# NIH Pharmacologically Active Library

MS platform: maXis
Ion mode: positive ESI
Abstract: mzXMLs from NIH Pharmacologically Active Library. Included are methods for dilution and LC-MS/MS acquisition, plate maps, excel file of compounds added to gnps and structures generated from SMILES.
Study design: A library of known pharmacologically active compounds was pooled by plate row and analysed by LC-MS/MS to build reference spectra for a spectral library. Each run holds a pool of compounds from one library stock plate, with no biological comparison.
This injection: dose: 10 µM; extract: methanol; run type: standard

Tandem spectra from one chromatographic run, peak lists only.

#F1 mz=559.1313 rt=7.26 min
(88.992;59),(121.100;59),(132.995;70),(136.916;55),(225.057;48),(225.891;46),(294.150;62),(296.908;55),(299.317;56),(370.311;56)
(431.270;46),(435.670;54),(455.172;50),(461.144;55),(471.403;59),(557.293;57),(557.372;46),(559.128;100)

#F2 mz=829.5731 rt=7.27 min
(243.141;39),(281.726;33),(382.108;24),(414.275;24),(429.214;27),(592.428;43),(687.430;26),(687.471;50),(716.454;27),(717.444;24)
(718.441;34),(755.501;100),(756.496;27),(757.501;46),(773.512;32),(811.585;26),(826.038;25),(829.582;38)

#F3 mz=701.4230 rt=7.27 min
(119.084;46),(159.140;42),(187.077;57),(201.022;45),(226.954;81),(250.191;47),(285.009;51),(310.135;49),(322.160;51),(361.101;55)
(554.812;45),(579.043;48),(590.311;45),(591.313;43),(645.359;88),(682.128;44),(699.395;45),(701.423;100)

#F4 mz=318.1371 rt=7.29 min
(65.098;13),(90.941;15),(114.012;35),(116.009;26),(120.079;13),(134.051;12),(134.117;14),(141.022;100),(142.030;22),(143.016;46)
(144.016;12),(150.129;15),(161.096;34),(177.070;11),(178.123;16),(265.160;11),(280.181;18),(303.185;11)

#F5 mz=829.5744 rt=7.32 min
(130.826;11),(243.136;18),(661.371;12),(687.442;18),(688.441;10),(715.428;11),(716.442;21),(717.441;29),(727.507;12),(754.483;34)
(755.495;100),(756.503;40),(757.500;27),(758.506;15),(773.521;11),(774.511;12),(811.576;11),(829.563;27)

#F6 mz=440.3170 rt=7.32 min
(95.085;38),(107.086;39),(109.026;39),(109.102;86),(158.107;39),(161.967;43),(169.038;39),(171.000;38),(179.094;42),(230.151;60)
(233.156;49),(245.095;51),(245.178;100),(246.181;42),(252.216;39),(283.264;39),(315.189;68),(423.190;39)

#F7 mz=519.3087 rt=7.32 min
(95.087;9),(161.094;9),(163.149;8),(206.193;8),(242.937;8),(243.131;14),(244.143;12),(246.208;8),(262.312;8),(279.176;8)
(289.164;8),(405.200;9),(456.544;9),(464.248;8),(516.401;10),(517.358;16),(517.532;8),(519.304;100)

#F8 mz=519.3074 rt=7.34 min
(130.162;34),(149.095;36),(243.151;52),(254.151;40),(269.158;34),(272.098;39),(273.107;35),(274.151;37),(297.244;33),(441.527;32)
(444.379;35),(456.302;34),(481.298;38),(516.400;68),(517.377;48),(517.390;62),(517.458;32),(519.308;100)

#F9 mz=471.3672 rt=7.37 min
(73.908;9),(102.061;10),(143.019;9),(174.032;27),(186.937;11),(205.089;11),(250.063;85),(251.065;14),(282.351;11),(298.883;9)
(306.127;54),(314.101;10),(362.185;100),(418.250;17),(419.251;10),(452.361;9),(469.434;10),(471.361;39)

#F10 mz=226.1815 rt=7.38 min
(99.077;37),(104.065;40),(105.069;52),(107.067;48),(109.099;50),(114.963;34),(115.964;37),(116.976;34),(128.954;42),(129.070;34)
(143.093;54),(145.102;33),(169.077;36),(170.090;37),(171.108;100),(182.098;49),(208.124;47),(209.114;36)

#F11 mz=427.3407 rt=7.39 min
(109.097;33),(135.006;36),(187.141;38),(196.108;38),(212.149;41),(213.130;39),(214.165;35),(298.181;34),(298.247;34),(331.181;34)
(339.208;31),(350.257;30),(370.805;37),(386.253;30),(394.438;30),(413.275;34),(424.378;31),(427.340;100)

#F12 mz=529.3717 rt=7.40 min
(101.856;22),(123.103;25),(158.964;19),(185.023;22),(193.154;22),(205.191;19),(214.160;17),(267.160;21),(297.254;22),(307.833;29)
(339.725;25),(347.165;19),(352.181;25),(389.268;20),(399.263;20),(472.379;17),(488.401;17),(529.367;100)
